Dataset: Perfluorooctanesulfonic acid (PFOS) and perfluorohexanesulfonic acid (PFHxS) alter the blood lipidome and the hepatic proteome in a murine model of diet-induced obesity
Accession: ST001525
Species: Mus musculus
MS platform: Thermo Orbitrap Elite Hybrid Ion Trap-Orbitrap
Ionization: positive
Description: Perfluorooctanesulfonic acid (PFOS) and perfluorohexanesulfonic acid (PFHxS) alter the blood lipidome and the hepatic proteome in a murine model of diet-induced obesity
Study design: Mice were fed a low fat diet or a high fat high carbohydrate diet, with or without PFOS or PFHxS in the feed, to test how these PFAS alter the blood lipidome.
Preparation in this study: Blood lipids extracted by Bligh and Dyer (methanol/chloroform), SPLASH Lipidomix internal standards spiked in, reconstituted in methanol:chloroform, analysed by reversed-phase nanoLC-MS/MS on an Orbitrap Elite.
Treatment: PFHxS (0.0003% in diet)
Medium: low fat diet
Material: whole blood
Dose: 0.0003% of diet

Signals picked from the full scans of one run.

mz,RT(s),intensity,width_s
923.816,7,5.8e3,8
578.126,11,3.5e3,11
580.105,11,1.9e3,11
366.109,16,1.6e4,27
361.147,16,8.4e3,13
394.301,16,3.4e3,23
542.920,20,8.7e3,13
391.961,20,6.0e3,18
368.262,20,4.0e3,18
375.163,20,3.2e3,18
409.148,20,2.5e3,18
353.121,25,4.9e3,18
470.902,25,2.6e3,18
350.251,29,9.3e3,18
366.282,29,8.5e3,18
423.163,29,2.8e3,18
384.329,34,1.4e4,18
385.147,34,1.0e4,18
399.163,34,6.8e3,13
493.029,38,1.3e4,18
407.222,43,1.6e4,13
383.168,43,1.5e4,22
413.214,43,1.3e4,13
367.173,156,1.9e3,17
422.183,160,3.0e3,17
362.007,160,2.4e3,12
407.017,164,9.8e3,23
368.024,164,4.9e3,23
439.044,164,4.0e3,20
430.978,164,3.2e3,15
372.973,164,2.5e3,21
402.986,164,2.3e3,15
425.214,164,2.2e3,15
391.986,164,2.0e3,21
364.984,164,1.8e3,11
391.961,164,1.7e3,12
360.884,164,1.7e3,15
421.000,164,1.2e3,15
390.182,164,1.2e3,15
459.010,166,1.1e4,22
370.957,166,7.8e3,18
465.026,166,7.4e3,22
414.269,166,6.7e3,27
411.984,166,4.8e3,15
485.358,166,4.7e3,23
359.991,166,4.5e3,15
471.102,166,4.2e3,13
418.001,166,4.1e3,11
463.005,166,3.5e3,19
571.022,166,3.4e3,18
367.110,166,3.0e3,22
351.015,166,2.9e3,13
363.162,166,2.4e3,18
391.052,166,2.0e3,22
362.968,166,1.9e3,11
363.018,166,1.8e3,10
577.039,166,1.7e3,15
542.992,166,1.7e3,16
457.011,166,1.6e3,10
407.189,166,1.6e3,18
360.986,166,1.4e3,11
557.094,166,1.3e3,37
380.203,166,1.3e3,15
409.003,166,1.3e3,11
442.871,166,1.3e3,23
432.964,166,1.2e3,13
451.214,166,1.2e3,11
456.886,166,1.2e3,18
392.958,166,1.0e3,15
359.240,166,1.0e3,15
370.030,166,1.0e3,10
391.194,166,9.4e2,11
386.007,169,1.5e4,18
358.969,169,8.1e3,10
482.971,169,6.4e3,23
376.945,169,5.9e3,19
425.287,169,4.3e3,23
382.991,169,4.1e3,19
362.930,169,4.1e3,15
381.007,169,3.4e3,18
364.926,169,3.4e3,10
504.037,169,3.4e3,19
367.120,169,3.2e3,18
357.008,169,3.1e3,23
594.983,169,3.1e3,19
357.013,169,2.8e3,13
498.020,169,2.7e3,19
394.082,169,2.5e3,27
391.016,169,2.5e3,23
407.035,169,2.4e3,19
369.106,169,2.4e3,18
404.969,169,2.3e3,11
395.080,169,2.1e3,15
372.199,169,2.1e3,15
350.989,169,2.0e3,13
396.019,169,1.8e3,15
370.184,169,1.8e3,15
386.930,169,1.8e3,13
368.888,169,1.8e3,11
610.033,169,1.7e3,11
460.987,169,1.6e3,17
470.098,169,1.5e3,37
401.034,169,1.5e3,16
397.981,169,1.4e3,13
369.070,169,1.3e3,15
376.047,169,1.3e3,10
469.328,169,1.3e3,33
364.879,169,1.2e3,13
706.998,169,1.1e3,15
409.114,169,1.1e3,15
502.015,169,1.0e3,23
437.126,169,9.3e2,10
575.018,169,9.2e2,19
488.988,172,5.5e3,19
415.985,172,4.5e3,23
528.161,172,4.5e3,23
400.935,172,1.7e3,35
409.968,172,1.7e3,19
428.855,172,1.5e3,19
366.963,172,1.2e3,15
350.076,172,1.2e3,13
436.590,172,1.2e3,19
438.029,172,1.1e3,11
430.064,172,1.0e3,15
551.020,172,9.8e2,8
363.090,172,9.8e2,16
481.154,172,9.1e2,30
422.002,174,2.5e3,17
521.982,174,2.4e3,19
601.002,174,1.8e3,15
423.039,174,1.6e3,7
663.973,174,1.3e3,12
400.017,174,1.2e3,15
506.932,174,1.2e3,19
437.052,174,1.2e3,7
461.013,174,1.0e3,7
412.876,174,8.6e2,29
527.999,175,4.1e3,17
512.949,175,3.4e3,24
495.063,175,2.9e3,27
431.035,175,2.8e3,17
425.018,175,2.5e3,15
551.960,175,2.3e3,15
624.962,175,2.0e3,23
567.010,175,1.8e3,12
640.012,175,1.7e3,11
415.014,175,1.6e3,24
406.952,175,1.6e3,23
633.994,175,1.5e3,13
350.863,175,1.4e3,23
383.991,175,1.1e3,7
537.032,175,1.1e3,7
506.014,175,1.1e3,8
477.119,175,1.1e3,16
504.869,175,1.1e3,12
370.042,175,9.9e2,7
557.977,175,9.2e2,12
433.011,175,8.2e2,13
560.840,175,6.0e2,10
372.022,177,2.8e3,16
445.963,177,1.9e3,15
486.858,177,1.3e3,28
689.210,177,1.3e3,21
618.945,177,1.3e3,24
483.076,177,1.3e3,29
387.071,177,1.1e3,15
472.843,177,1.0e3,23
454.996,177,1.0e3,10
447.000,177,8.9e2,10
546.825,177,7.2e2,16
552.783,177,6.4e2,19
760.585,179,9.7e3,13
760.201,179,5.6e3,18
776.232,179,3.2e3,24
834.220,179,3.1e3,21
1152.281,179,2.3e3,21
1294.363,179,2.1e3,18
431.092,179,1.8e3,36
1151.280,179,1.6e3,30
564.074,179,1.5e3,48
628.194,179,1.1e3,20
584.627,179,1.1e3,18
929.225,179,1.0e3,28
913.193,179,9.4e2,18
578.851,179,7.6e2,14
492.817,179,7.5e2,21
766.156,179,7.5e2,18
767.154,179,6.6e2,16
998.288,183,1.1e4,24
1146.325,183,1.0e4,22
1077.262,183,8.5e3,28
1221.345,183,7.6e3,21
855.206,183,7.6e3,30
924.269,183,6.5e3,22
1220.344,183,5.5e3,22
908.238,183,5.3e3,21
547.118,183,5.1e3,16
1086.322,183,2.5e3,16
1003.243,183,1.8e3,30
702.213,183,1.8e3,24
430.914,183,1.4e3,18
536.911,183,1.4e3,19
1226.300,183,1.3e3,16
648.924,183,1.2e3,14
490.853,183,1.2e3,24
982.255,183,1.2e3,22
864.266,183,1.1e3,17
930.225,183,1.1e3,21
414.840,183,1.0e3,29
510.110,183,1.0e3,22
781.187,183,9.9e2,24
1368.381,183,9.3e2,16
629.193,183,8.6e2,18
465.083,183,8.3e2,18
541.120,188,1.1e4,37
454.867,188,2.6e3,10
452.870,188,1.9e3,13
653.124,188,1.6e3,29
601.087,188,1.5e3,28
418.995,188,1.2e3,48
465.143,188,1.1e3,13
492.052,188,7.0e2,27
684.203,192,5.7e3,31
615.139,192,3.0e3,31
527.069,192,2.2e3,31
506.086,192,1.9e3,54
776.580,192,1.6e3,14
447.100,192,1.6e3,52
689.158,192,9.1e2,22
1060.293,192,8.0e2,17
690.158,192,6.9e2,17
421.065,192,6.4e2,10
555.173,192,6.3e2,21
758.221,193,1.7e3,26
565.071,193,1.3e3,29
375.095,193,7.2e2,32
443.141,193,6.8e2,25
449.121,193,6.8e2,21
447.123,195,2.7e3,124
596.132,195,1.2e3,17
369.122,195,7.8e2,37
549.023,195,6.0e2,9
505.087,196,5.4e3,835
507.101,196,8.2e2,51
521.118,197,1.2e3,37
431.892,197,8.9e2,18
815.214,200,1.3e4,15
964.252,200,7.9e3,12
963.251,200,7.7e3,17
1111.288,200,7.6e3,10
1185.307,200,4.6e3,12
889.233,200,4.0e3,15
741.195,200,2.8e3,35
651.145,200,2.0e3,55
579.122,200,1.9e3,49
1021.239,200,1.9e3,9
1260.327,200,1.8e3,18
799.183,200,1.6e3,12
1259.326,200,1.3e3,18
523.132,200,1.2e3,43
1115.314,200,1.1e3,7
1334.346,200,1.0e3,18
1117.312,200,9.2e2,26
744.192,200,8.7e2,20
725.164,200,8.4e2,31
800.183,202,1.6e3,10
459.172,202,7.5e2,25
1333.346,202,6.6e2,20
668.176,203,2.0e3,63
607.210,203,7.1e2,37
378.939,205,7.0e2,8
596.154,206,1.2e3,36
533.191,209,8.8e2,40
670.174,209,7.7e2,42
653.143,210,7.5e2,39
1098.303,211,1.0e3,8
1097.303,211,8.9e2,13
1077.263,213,1.3e3,13
1079.262,213,1.2e3,16
856.207,213,1.2e3,10
1001.288,213,9.1e2,8
547.118,213,8.7e2,7
1054.296,214,4.3e3,10
541.121,214,4.0e3,19
615.139,214,1.4e3,15
759.222,214,6.9e2,22
1059.252,214,6.2e2,11
382.837,220,4.7e3,6
376.820,220,3.0e3,6
398.802,220,2.0e3,6
502.787,220,2.0e3,6
496.769,220,1.7e3,6
377.882,220,1.6e3,4
404.819,220,1.4e3,12
612.825,220,1.1e3,6
497.831,220,1.1e3,6
420.784,220,9.4e2,6
727.819,220,7.6e2,11
419.316,220,6.4e2,96
430.888,221,9.6e3,7
428.891,221,5.2e3,7
434.882,221,3.1e3,7
436.879,221,8.5e2,7
617.780,221,7.9e2,7
1220.345,230,6.2e2,15
432.885,248,4.7e3,9
565.071,251,7.9e2,27
413.266,264,1.2e3,52
982.584,268,9.9e2,19
646.713,268,8.6e2,16
780.632,268,8.5e2,27
962.763,268,7.5e2,10
612.825,268,6.6e2,18
644.718,270,2.6e3,13
764.667,270,2.1e3,8
524.768,270,2.0e3,60
742.685,270,1.4e3,21
622.736,270,1.4e3,13
666.699,270,1.3e3,13
502.787,270,1.3e3,33
977.628,270,1.3e3,11
404.819,270,1.2e3,46
540.734,270,1.2e3,37
967.717,270,1.1e3,18
972.672,270,1.1e3,19
758.650,270,9.6e2,34
732.774,270,9.6e2,22
786.649,270,9.5e2,95
737.730,270,9.3e2,7
682.664,270,7.8e2,6
878.600,270,7.4e2,13
1004.566,270,7.4e2,9
617.781,270,6.4e2,38
884.617,271,7.7e2,26
998.550,271,7.4e2,27
518.751,271,6.8e2,23
1037.269,273,1.4e4,12
1073.307,273,1.2e4,15
1072.306,273,1.1e4,15
850.250,273,9.8e3,15
393.083,273,7.5e3,18
398.242,273,6.0e3,10
475.004,273,5.9e3,10
400.985,273,5.7e3,10
393.298,273,4.8e3,12
358.066,273,4.3e3,10
1054.296,273,4.0e3,15
817.211,273,3.0e3,15
414.270,273,2.6e3,10
359.064,273,2.0e3,10
564.074,273,1.8e3,31
441.298,273,1.7e3,12
543.117,273,1.7e3,39
425.288,273,1.6e3,32
565.072,273,1.5e3,26
470.099,273,1.2e3,29
890.233,273,1.1e3,13
371.316,273,9.8e2,37
443.141,273,8.3e2,35
527.069,278,1.1e3,48
616.140,278,8.0e2,42
596.132,280,9.1e2,56
465.143,283,1.0e3,27
522.113,285,7.5e2,12
654.125,285,7.1e2,15
689.158,285,6.6e2,24
615.139,286,1.7e3,53
853.249,286,7.0e2,12
964.252,286,6.8e2,14
430.888,288,1.1e4,6
432.885,288,8.1e3,8
776.580,288,5.2e3,9
428.891,288,5.0e3,8
434.882,288,3.2e3,6
454.867,288,1.7e3,8
452.870,288,1.6e3,8
450.873,288,1.2e3,8
965.250,288,9.1e2,14
687.201,290,7.5e2,34
688.682,291,1.0e3,9
660.683,291,9.5e2,56
638.701,291,7.0e2,42
737.730,291,6.2e2,24
526.764,295,6.8e2,19
431.892,297,8.5e2,5
582.103,309,6.4e2,17
1037.270,310,2.3e3,12
1072.307,310,2.0e3,21
850.251,310,1.9e3,21
852.250,310,1.3e3,18
817.213,310,7.8e2,28
852.230,310,6.2e2,26
815.214,312,1.8e3,9
601.088,316,8.1e2,43
614.179,317,6.2e2,12
743.193,321,7.6e2,26
652.146,321,6.6e2,8
816.215,324,1.7e3,7
647.681,324,7.6e2,31
587.706,327,9.0e2,22
